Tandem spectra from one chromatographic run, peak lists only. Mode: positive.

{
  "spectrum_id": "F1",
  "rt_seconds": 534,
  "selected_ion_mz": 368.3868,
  "mz_array": [85.100,87.033,97.100,106.085,110.096,127.109,134.105,144.136,172.123,183.180,199.075,209.186,282.286,284.726,285.010,291.214,366.375,368.391],
  "intensity_array": [4,4,6,3,3,3,3,11,2,5,3,3,3,4,2,4,5,100]
}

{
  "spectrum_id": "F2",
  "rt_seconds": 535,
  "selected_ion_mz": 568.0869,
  "mz_array": [101.098,117.090,146.112,175.132,176.140,178.178,233.176,265.248,281.292,282.277,283.265,291.216,301.158,310.313,311.314,327.334,565.569,566.573],
  "intensity_array": [14,92,44,100,15,14,15,34,29,51,23,20,15,38,37,24,38,56]
}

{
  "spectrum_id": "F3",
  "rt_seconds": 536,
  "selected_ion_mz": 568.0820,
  "mz_array": [108.086,117.091,133.099,137.115,175.131,233.172,265.250,281.297,282.281,283.279,291.213,309.327,310.309,311.309,312.296,565.569,566.494,566.562],
  "intensity_array": [14,97,14,18,53,39,35,20,50,25,23,19,34,14,17,100,13,63]
}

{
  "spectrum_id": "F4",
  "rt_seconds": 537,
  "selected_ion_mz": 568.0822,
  "mz_array": [87.043,108.085,115.077,117.091,146.111,175.133,204.156,233.174,282.280,283.268,283.287,309.332,310.314,311.316,312.316,327.334,565.565,566.563],
  "intensity_array": [17,14,27,100,40,54,31,25,56,23,18,13,61,18,14,16,33,27]
}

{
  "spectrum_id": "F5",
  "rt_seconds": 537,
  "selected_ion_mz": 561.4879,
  "mz_array": [87.044,123.119,159.136,165.162,199.168,280.266,281.295,282.280,307.267,310.274,310.319,505.450,541.457,559.335,559.380,559.475,559.584,561.492],
  "intensity_array": [8,6,6,8,8,6,8,19,11,8,25,6,9,7,28,100,12,74]
}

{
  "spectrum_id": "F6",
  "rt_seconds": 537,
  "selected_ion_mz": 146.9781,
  "mz_array": [105.952,123.964,133.959,146.979],
  "intensity_array": [5,100,28,14]
}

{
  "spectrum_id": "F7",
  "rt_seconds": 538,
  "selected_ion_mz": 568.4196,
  "mz_array": [117.092,118.097,146.111,175.133,176.138,204.154,221.153,233.174,234.178,281.295,282.281,283.278,291.218,310.313,311.306,367.265,565.563,566.573],
  "intensity_array": [100,14,39,94,20,11,12,56,13,13,79,25,19,67,14,10,86,50]
}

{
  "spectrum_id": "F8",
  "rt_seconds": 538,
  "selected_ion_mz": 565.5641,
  "mz_array": [89.060,117.090,175.133,233.177,262.247,281.295,282.277,283.263,299.308,309.320,310.270,310.314,311.312,327.340,562.495,563.386,563.508,565.568],
  "intensity_array": [8,88,57,24,10,9,49,14,23,17,8,50,17,17,24,10,14,100]
}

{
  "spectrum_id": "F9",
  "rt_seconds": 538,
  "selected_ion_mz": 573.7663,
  "mz_array": [81.032,89.057,99.082,117.091,123.116,146.114,157.121,175.132,178.169,186.125,195.171,199.131,204.160,233.176,262.204,273.184,279.203,311.300],
  "intensity_array": [18,8,13,100,15,8,11,28,9,38,9,10,21,14,11,12,10,15]
}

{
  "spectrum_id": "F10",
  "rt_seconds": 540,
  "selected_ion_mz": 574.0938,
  "mz_array": [81.030,117.092,133.088,135.120,146.114,157.130,175.132,186.125,202.141,215.147,227.200,233.171,234.176,244.172,273.183,291.213,505.336,572.043],
  "intensity_array": [19,100,17,17,22,20,58,48,16,38,17,27,16,28,38,17,16,20]
}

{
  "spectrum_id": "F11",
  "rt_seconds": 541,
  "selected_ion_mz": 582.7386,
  "mz_array": [115.074,117.092,175.131,215.144,227.201,233.177,244.169,255.234,273.184,283.274,324.287,501.246,545.485,554.372,579.539,580.386,580.552,580.893],
  "intensity_array": [13,24,13,18,30,12,16,18,12,20,24,13,13,14,13,100,44,80]
}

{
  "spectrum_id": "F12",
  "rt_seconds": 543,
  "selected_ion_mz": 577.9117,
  "mz_array": [81.071,117.091,118.093,149.135,161.134,175.137,186.127,203.124,215.148,219.213,227.203,233.175,255.229,282.274,313.206,561.484,574.365,575.420],
  "intensity_array": [35,100,27,19,19,41,24,22,23,27,42,68,36,25,25,34,18,47]
}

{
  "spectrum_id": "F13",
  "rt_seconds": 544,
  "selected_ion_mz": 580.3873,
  "mz_array": [81.071,117.090,227.200,233.176,244.163,279.268,280.263,282.278,291.308,295.284,300.216,401.409,510.595,559.471,560.468,564.536,577.464,580.388],
  "intensity_array": [14,17,26,13,20,9,9,24,9,9,10,11,10,18,11,12,12,100]
}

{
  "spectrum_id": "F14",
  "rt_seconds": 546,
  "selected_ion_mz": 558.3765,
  "mz_array": [87.045,117.080,124.086,133.086,146.115,255.231,279.231,311.296,315.238,359.739,501.388,537.510,537.604,555.410,556.452,556.493,556.546,558.374],
  "intensity_array": [12,13,15,25,10,22,12,14,9,13,12,14,13,10,10,11,18,100]
}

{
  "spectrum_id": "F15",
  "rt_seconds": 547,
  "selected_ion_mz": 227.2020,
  "mz_array": [83.087,109.103,115.079,142.082,184.205,227.202],
  "intensity_array": [4,4,4,4,6,100]
}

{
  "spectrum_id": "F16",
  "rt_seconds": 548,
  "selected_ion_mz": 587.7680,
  "mz_array": [85.104,117.090,118.094,137.113,146.108,173.116,175.132,233.176,234.181,284.184,291.230,311.291,349.262,558.017,584.519,585.400,585.481,586.045],
  "intensity_array": [9,100,15,12,12,14,52,65,20,11,14,10,12,25,13,25,17,34]
}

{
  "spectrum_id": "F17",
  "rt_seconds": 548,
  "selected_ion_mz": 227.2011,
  "mz_array": [83.085,84.085,98.105,124.967,133.102,137.984,170.120,184.200,184.953,227.203],
  "intensity_array": [8,8,7,4,5,7,8,4,7,100]
}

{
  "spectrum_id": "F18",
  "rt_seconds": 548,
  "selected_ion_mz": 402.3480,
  "mz_array": [81.069,131.086,133.157,136.049,137.059,138.068,149.093,150.071,177.093,178.092,255.229,263.190,350.379,399.378,400.327,400.370,402.349],
  "intensity_array": [3,5,3,7,31,15,5,10,33,13,4,8,4,6,3,14,100]
}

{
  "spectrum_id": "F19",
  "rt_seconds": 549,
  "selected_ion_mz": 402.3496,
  "mz_array": [93.038,119.087,135.080,136.052,137.059,138.042,138.067,151.079,163.073,177.090,191.107,192.121,221.164,387.303,400.232,400.318,400.375,402.348],
  "intensity_array": [2,2,2,5,26,2,12,2,5,21,3,2,2,2,3,2,2,100]
}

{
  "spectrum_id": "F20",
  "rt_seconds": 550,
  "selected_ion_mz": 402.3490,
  "mz_array": [83.084,98.111,121.066,124.053,125.130,136.052,137.059,138.068,149.060,149.092,150.066,163.075,177.091,178.095,191.105,206.127,400.278,402.348],
  "intensity_array": [1,2,4,2,2,18,41,21,4,2,7,9,37,4,4,3,1,100]
}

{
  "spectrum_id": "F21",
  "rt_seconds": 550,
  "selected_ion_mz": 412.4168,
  "mz_array": [81.071,87.043,97.101,106.137,109.099,115.058,127.096,138.125,144.104,191.103,203.183,338.337,339.270,354.693,395.389,410.347,410.473,412.415],
  "intensity_array": [5,5,12,6,5,7,5,4,9,5,5,6,5,5,7,9,7,100]
}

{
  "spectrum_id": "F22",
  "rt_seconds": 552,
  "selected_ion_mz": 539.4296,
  "mz_array": [87.045,133.085,137.059,145.089,217.195,282.281,283.275,299.305,305.291,308.258,350.255,355.067,476.423,537.257,537.504,537.539,537.783,539.427],
  "intensity_array": [19,6,7,17,6,44,17,25,7,8,9,8,8,9,19,48,7,100]
}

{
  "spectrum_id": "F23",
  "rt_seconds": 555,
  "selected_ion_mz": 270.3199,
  "mz_array": [85.101,212.245,214.134,270.318],
  "intensity_array": [14,3,5,100]
}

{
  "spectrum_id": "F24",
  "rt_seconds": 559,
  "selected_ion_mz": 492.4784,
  "mz_array": [85.104,98.985,133.083,145.084,167.188,199.203,218.859,224.236,236.239,264.266,267.176,290.296,345.339,362.400,435.355,436.364,475.286,489.302],
  "intensity_array": [17,100,19,19,24,18,25,44,51,36,40,18,18,23,27,19,25,20]
}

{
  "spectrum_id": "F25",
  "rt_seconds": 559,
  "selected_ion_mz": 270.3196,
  "mz_array": [85.100,133.104,163.080,168.178,253.220],
  "intensity_array": [65,100,57,59,68]
}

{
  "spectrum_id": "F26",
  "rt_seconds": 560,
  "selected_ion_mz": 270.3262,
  "mz_array": [85.100,113.133,121.101,148.090,163.028,226.251,230.244],
  "intensity_array": [100,79,36,43,57,59,43]
}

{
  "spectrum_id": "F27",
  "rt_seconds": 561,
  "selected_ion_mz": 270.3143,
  "mz_array": [124.123,130.156,155.175,270.317],
  "intensity_array": [3,3,3,100]
}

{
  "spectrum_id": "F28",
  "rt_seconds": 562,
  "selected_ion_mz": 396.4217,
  "mz_array": [79.054,109.064,111.117,161.136,162.131,173.139,175.143,186.227,195.126,200.201,228.222,271.122,284.296,312.321,334.330,335.296,390.320,396.419],
  "intensity_array": [3,4,4,3,3,6,4,3,5,10,7,8,3,3,5,5,3,100]
}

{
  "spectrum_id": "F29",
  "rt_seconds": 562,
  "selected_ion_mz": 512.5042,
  "mz_array": [130.085,140.016,157.126,189.146,228.212,243.245,256.254,270.281,270.320,271.283,493.435,494.493,495.491,496.513,509.479,510.403,510.462,512.497],
  "intensity_array": [18,16,21,15,15,14,21,21,15,21,14,100,35,17,15,26,15,94]
}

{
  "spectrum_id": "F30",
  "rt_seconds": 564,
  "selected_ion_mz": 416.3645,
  "mz_array": [122.073,123.080,135.079,150.067,151.075,152.080,163.079,164.083,165.087,176.080,177.090,178.092,191.106,192.111,205.123,206.127,275.201,416.365],
  "intensity_array": [2,2,3,12,64,12,2,2,2,2,9,3,17,2,4,2,2,100]
}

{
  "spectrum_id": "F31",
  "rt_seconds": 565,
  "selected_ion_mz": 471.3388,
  "mz_array": [84.044,104.994,113.058,119.011,246.203,291.230,318.220,363.214,416.383,453.393,469.490,469.552,471.338],
  "intensity_array": [6,29,8,7,9,8,6,6,7,5,8,9,100]
}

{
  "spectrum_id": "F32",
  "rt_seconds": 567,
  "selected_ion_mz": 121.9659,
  "mz_array": [121.967],
  "intensity_array": [100]
}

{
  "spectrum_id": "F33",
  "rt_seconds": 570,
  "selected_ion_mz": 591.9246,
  "mz_array": [117.091,175.113,186.959,217.163,227.199,237.244,253.200,255.233,283.260,310.312,311.289,312.298,330.227,555.208,578.520,589.352,589.440,590.405],
  "intensity_array": [38,24,21,25,81,28,25,69,32,100,24,26,21,29,22,65,66,34]
}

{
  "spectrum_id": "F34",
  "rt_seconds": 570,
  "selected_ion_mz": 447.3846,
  "mz_array": [85.099,101.997,135.080,135.121,136.994,139.080,159.120,165.091,205.124,233.164,289.163,319.244,429.377,430.385,444.680,445.241,445.306,445.435],
  "intensity_array": [6,7,38,6,6,14,7,71,14,6,7,6,47,12,6,100,9,6]
}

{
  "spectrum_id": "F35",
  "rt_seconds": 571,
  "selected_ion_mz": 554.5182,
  "mz_array": [76.041,119.089,125.101,211.147,237.224,252.270,253.274,264.271,265.272,268.261,282.281,283.282,312.260,326.266,518.501,536.503,537.503,552.430],
  "intensity_array": [12,9,9,9,9,21,15,100,20,9,10,10,14,11,16,61,36,11]
}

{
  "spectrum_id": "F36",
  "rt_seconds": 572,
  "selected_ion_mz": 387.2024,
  "mz_array": [90.062,188.154,216.182,240.898,247.212,272.192,299.672,339.349,341.192,369.291,370.311,371.316,385.253,385.294,385.348,387.199],
  "intensity_array": [6,4,6,6,5,5,5,4,8,4,7,5,14,18,3,100]
}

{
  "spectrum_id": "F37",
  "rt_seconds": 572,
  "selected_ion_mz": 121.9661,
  "mz_array": [105.849,121.966],
  "intensity_array": [4,100]
}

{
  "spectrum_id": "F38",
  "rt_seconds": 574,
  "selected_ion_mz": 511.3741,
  "mz_array": [115.113,147.039,163.077,165.056,184.199,252.258,275.259,283.173,283.262,287.037,409.299,475.349,507.517,508.535,508.581,509.418,509.587,511.373],
  "intensity_array": [8,8,13,10,7,9,8,7,15,7,8,8,10,13,26,8,11,100]
}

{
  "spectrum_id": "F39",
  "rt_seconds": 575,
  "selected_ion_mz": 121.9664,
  "mz_array": [81.065,108.946,121.966],
  "intensity_array": [6,5,100]
}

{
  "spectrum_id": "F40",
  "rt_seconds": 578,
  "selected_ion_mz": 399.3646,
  "mz_array": [83.047,97.099,98.068,109.059,119.083,135.081,149.094,197.106,235.233,263.275,345.351,353.234,381.358,397.266,397.360,397.401,399.363],
  "intensity_array": [9,7,6,5,7,5,10,8,6,6,11,11,13,7,11,16,100]
}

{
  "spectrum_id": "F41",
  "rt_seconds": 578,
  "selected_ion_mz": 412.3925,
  "mz_array": [95.086,97.097,111.116,123.121,125.135,135.119,149.131,151.147,163.148,179.181,193.199,203.176,207.212,245.228,275.278,371.368,372.366,410.462],
  "intensity_array": [35,18,20,28,21,40,30,15,29,22,17,22,23,27,17,100,24,19]
}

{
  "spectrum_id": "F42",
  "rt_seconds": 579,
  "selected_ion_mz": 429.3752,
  "mz_array": [83.047,135.116,137.129,149.097,153.167,163.110,164.084,165.090,191.106,205.121,206.127,215.136,276.175,336.322,355.319,427.304,427.402,429.372],
  "intensity_array": [4,4,5,9,4,12,12,68,16,12,5,5,7,5,5,26,6,100]
}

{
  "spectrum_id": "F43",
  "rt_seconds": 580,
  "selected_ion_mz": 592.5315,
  "mz_array": [227.203,263.234,284.299,310.309,312.292,317.233,368.295,405.367,459.876,530.463,535.261,543.365,572.125,572.475,589.358,589.420,590.409,592.534],
  "intensity_array": [12,4,4,4,6,4,7,6,6,4,5,7,5,4,24,11,17,100]
}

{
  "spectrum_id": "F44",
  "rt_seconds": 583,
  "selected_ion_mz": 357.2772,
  "mz_array": [95.086,107.085,133.088,147.117,159.118,161.127,177.126,178.067,189.162,195.136,247.165,248.177,261.181,321.248,322.232,355.253,355.284,357.280],
  "intensity_array": [10,8,7,7,11,10,7,7,8,10,8,8,7,10,7,8,10,100]
}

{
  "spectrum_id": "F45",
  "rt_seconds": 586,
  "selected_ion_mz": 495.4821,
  "mz_array": [85.103,95.088,98.985,99.117,155.011,218.122,230.252,269.293,311.312,427.741,429.142,435.366,453.324,476.305,491.818,493.225,493.311,493.346],
  "intensity_array": [32,57,100,32,33,29,29,32,27,42,29,52,37,48,36,98,42,40]
}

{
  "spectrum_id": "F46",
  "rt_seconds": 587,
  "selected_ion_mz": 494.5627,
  "mz_array": [98.985,116.995,123.123,233.177,255.231,257.300,267.165,285.182,296.205,324.324,446.949,447.354,459.459,492.797,494.568],
  "intensity_array": [10,3,5,8,5,4,6,4,5,5,6,4,4,5,100]
}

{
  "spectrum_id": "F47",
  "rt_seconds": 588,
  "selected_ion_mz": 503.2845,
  "mz_array": [91.041,98.982,131.081,283.240,285.192,346.881,352.360,399.240,412.326,457.280,458.283,474.418,500.372,501.284,501.320,501.404,501.513,503.283],
  "intensity_array": [4,3,3,3,3,3,3,4,4,5,6,5,4,3,10,3,3,100]
}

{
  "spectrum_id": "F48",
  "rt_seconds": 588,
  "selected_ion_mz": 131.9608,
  "mz_array": [86.096,121.946,121.967,131.961],
  "intensity_array": [33,5,100,16]
}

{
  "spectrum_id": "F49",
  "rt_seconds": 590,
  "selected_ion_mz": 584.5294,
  "mz_array": [252.270,270.280,272.265,298.315,506.495,524.504,525.508,526.514,558.016,566.517,566.558,567.514,567.541,570.528,582.484,582.545,582.863,584.528],
  "intensity_array": [19,12,14,12,13,100,28,14,12,34,18,18,15,10,14,19,18,37]
}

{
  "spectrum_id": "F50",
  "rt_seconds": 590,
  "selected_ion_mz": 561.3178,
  "mz_array": [97.100,124.089,183.064,209.211,282.281,283.151,310.311,469.197,513.375,515.320,543.488,544.505,558.437,558.484,559.382,559.514,559.569,561.325],
  "intensity_array": [5,7,6,5,14,5,9,5,5,10,6,5,6,9,93,8,7,100]
}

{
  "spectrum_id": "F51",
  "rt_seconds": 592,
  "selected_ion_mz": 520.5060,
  "mz_array": [137.130,151.083,219.147,233.165,264.191,264.268,268.259,281.273,282.280,283.281,420.270,479.320,502.497,503.503,504.412,517.375,518.367,520.511],
  "intensity_array": [7,9,6,9,10,100,7,6,35,12,8,9,5,6,10,13,8,23]
}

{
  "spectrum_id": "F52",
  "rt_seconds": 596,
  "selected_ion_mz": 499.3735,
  "mz_array": [87.044,101.070,121.099,187.146,203.170,254.152,254.253,255.242,425.341,437.180,457.285,457.357,483.423,488.349,496.575,497.041,497.565,499.373],
  "intensity_array": [7,7,6,6,8,5,8,6,5,6,17,9,5,6,13,10,5,100]
}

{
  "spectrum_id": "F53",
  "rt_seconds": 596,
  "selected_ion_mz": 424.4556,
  "mz_array": [85.095,195.127,200.199,270.287,307.925,316.340,325.298,325.387,351.161,372.987,406.992,424.450],
  "intensity_array": [11,10,9,8,10,13,10,10,5,7,12,100]
}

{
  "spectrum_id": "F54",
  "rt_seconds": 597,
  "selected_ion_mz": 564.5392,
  "mz_array": [87.039,95.083,135.116,252.264,262.249,264.269,265.266,282.279,283.267,285.290,310.308,499.355,515.316,516.319,546.521,547.525,561.328,562.328],
  "intensity_array": [11,15,21,11,15,96,33,25,24,17,16,13,14,12,49,24,93,100]
}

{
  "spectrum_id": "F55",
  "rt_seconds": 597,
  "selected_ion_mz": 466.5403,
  "mz_array": [89.061,99.118,177.111,191.185,222.138,296.236,331.220,397.299,420.336,421.371,430.419,444.282,462.805,463.292,463.404,464.362,464.430,464.494],
  "intensity_array": [39,30,35,34,20,29,27,26,27,23,34,30,20,24,29,24,100,33]
}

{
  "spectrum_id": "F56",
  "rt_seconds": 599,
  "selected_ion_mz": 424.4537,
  "mz_array": [172.175,177.115,201.163,201.211,230.092,239.152,256.263,285.295,422.225,424.453],
  "intensity_array": [8,10,8,8,6,8,9,9,6,100]
}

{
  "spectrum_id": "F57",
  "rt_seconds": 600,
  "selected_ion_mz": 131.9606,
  "mz_array": [86.097,121.966,131.960],
  "intensity_array": [15,100,27]
}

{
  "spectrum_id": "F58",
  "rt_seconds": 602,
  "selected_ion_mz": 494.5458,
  "mz_array": [89.061,98.985,158.967,160.109,234.900,270.287,284.176,296.832,365.344,477.432,492.421],
  "intensity_array": [73,61,100,73,88,55,52,91,61,58,52]
}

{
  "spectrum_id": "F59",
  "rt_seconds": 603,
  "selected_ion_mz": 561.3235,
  "mz_array": [123.123,180.110,226.112,255.169,265.271,311.311,457.278,515.308,517.811,519.563,558.883,559.019,559.263,559.321,559.381,559.474,559.522,561.326],
  "intensity_array": [6,4,3,2,3,3,8,4,3,4,4,4,4,6,63,6,17,100]
}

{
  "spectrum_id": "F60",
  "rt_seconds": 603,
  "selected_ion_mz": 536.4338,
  "mz_array": [145.100,157.100,171.106,172.126,177.164,180.098,187.147,189.160,197.128,203.186,267.216,279.213,282.282,444.377,445.375,522.530,533.548,536.439],
  "intensity_array": [18,23,17,14,13,13,17,14,13,29,18,14,37,65,17,15,14,100]
}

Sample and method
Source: Homo sapiens
Mass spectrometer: maXis impact HD
Sample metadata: extract: 90% ethanol-water; material: stool (fecal swab); method: reverse-phase C18 LC-MS, maXis Impact HD qTOF
Dataset: American Gut Phase 1 - Metabolomics
MassIVE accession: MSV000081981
